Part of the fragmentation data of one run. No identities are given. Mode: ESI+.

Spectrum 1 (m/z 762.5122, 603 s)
peak_mz  Int.
184.0728  100
185.0781  11
337.2747  10
339.2897  9
577.5172  38
578.5208  30
621.4877  31
622.4875  12
623.4940  7
760.5872  5

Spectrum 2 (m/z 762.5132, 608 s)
peak_mz  Int.
184.0736  34
185.0753  4
237.2226  5
311.2552  5
354.2786  5
577.5194  18
578.5234  12
621.4883  100
622.4918  45
623.4937  8

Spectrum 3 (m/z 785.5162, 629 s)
peak_mz  Int.
184.0729  100
185.0773  5
603.5336  4
647.5071  8
648.4987  6
725.4468  3
785.5098  36

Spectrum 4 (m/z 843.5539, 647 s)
peak_mz  Int.
93.0719  5
184.0721  11
200.1200  5
475.2923  9
699.5333  49
700.5427  28
701.5526  8
702.5555  4
705.5654  4
843.5540  100

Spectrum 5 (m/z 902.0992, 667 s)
peak_mz  Int.
200.1196  3
229.1384  3
533.3278  3
577.5197  3
649.3965  4
719.5054  3
737.5052  3
765.5259  3
899.6149  3
902.0996  100

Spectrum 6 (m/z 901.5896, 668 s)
peak_mz  Int.
157.1237  6
417.2452  5
475.2786  4
533.3281  6
577.5169  6
591.3717  8
649.4083  5
719.4996  4
899.1138  7
901.5968  100

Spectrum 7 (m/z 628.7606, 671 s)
peak_mz  Int.
438.2879  8
447.2922  7
628.7573  100

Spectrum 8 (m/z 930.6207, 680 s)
peak_mz  Int.
229.1413  4
417.2478  5
577.5213  17
578.5259  8
603.5370  12
604.5421  7
823.5377  4
928.1262  4
928.6425  5
930.6160  100

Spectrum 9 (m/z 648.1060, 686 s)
peak_mz  Int.
337.1060  8
394.2390  5
438.2843  6
467.3047  4
621.4134  4
648.1055  100

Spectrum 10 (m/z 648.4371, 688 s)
peak_mz  Int.
264.2661  10
337.1047  6
438.2962  5
475.2902  4
496.3313  4
632.0997  4
632.4112  5
648.4390  100

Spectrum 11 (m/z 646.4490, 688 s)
peak_mz  Int.
117.0916  60
264.2687  71
337.1034  100
351.2202  60
389.2496  83
409.2659  75
417.2493  58
475.2858  97

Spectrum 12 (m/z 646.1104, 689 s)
peak_mz  Int.
186.1227  74
447.3017  51
475.2924  53
632.0946  44
632.4215  100

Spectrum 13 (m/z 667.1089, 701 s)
peak_mz  Int.
394.2437  6
409.2673  8
475.2855  7
481.2953  6
651.4320  14
652.1128  8
667.1078  100

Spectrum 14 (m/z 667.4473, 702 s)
peak_mz  Int.
409.2637  5
447.2967  6
475.2830  5
651.4271  4
651.7719  4
652.0905  4
667.4464  100

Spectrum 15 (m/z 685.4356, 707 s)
peak_mz  Int.
685.4352  100

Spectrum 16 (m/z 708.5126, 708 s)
peak_mz  Int.
495.2664  52
496.2709  16
551.3313  71
552.3342  22
607.3931  100
608.3930  38
609.4001  9
663.4542  80
664.4570  33
665.4611  9

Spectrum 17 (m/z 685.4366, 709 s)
peak_mz  Int.
685.4364  100

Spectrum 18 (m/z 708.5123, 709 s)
peak_mz  Int.
495.2670  55
496.2698  17
551.3292  93
552.3327  34
607.3920  100
608.3961  47
609.3996  10
663.4537  89
664.4594  45
708.5089  9

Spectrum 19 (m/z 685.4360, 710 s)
peak_mz  Int.
553.3361  1
685.4367  100

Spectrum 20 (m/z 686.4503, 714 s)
peak_mz  Int.
481.3031  5
510.8296  4
533.3306  4
539.8469  4
591.3683  4
649.4210  4
670.7670  5
671.1153  7
683.4363  4
686.4512  100

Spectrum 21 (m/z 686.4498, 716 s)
peak_mz  Int.
394.2460  5
452.2864  5
475.2963  5
481.2996  4
649.4148  4
670.7742  5
671.1176  6
671.4500  4
684.4368  4
686.4482  100

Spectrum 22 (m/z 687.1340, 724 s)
peak_mz  Int.
447.2919  6
505.3363  4
685.4374  24
687.1365  100

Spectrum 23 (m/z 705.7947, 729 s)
peak_mz  Int.
452.2894  4
475.2912  5
510.3256  4
510.8266  5
568.3738  4
568.8579  4
705.7990  100

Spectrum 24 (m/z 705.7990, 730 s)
peak_mz  Int.
452.7902  6
475.2919  4
510.3264  5
690.1321  8
690.4582  4
705.7959  100

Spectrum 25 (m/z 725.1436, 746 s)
peak_mz  Int.
452.7888  6
475.2880  7
725.1436  100

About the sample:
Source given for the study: food metagenome
MS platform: maXis
Preparation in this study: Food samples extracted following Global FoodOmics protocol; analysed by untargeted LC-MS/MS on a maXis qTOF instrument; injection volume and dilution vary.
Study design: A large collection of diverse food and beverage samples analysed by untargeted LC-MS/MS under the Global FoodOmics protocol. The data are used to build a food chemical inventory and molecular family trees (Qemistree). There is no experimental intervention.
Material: fish
Dataset: GFOP - subsets - Qemistree
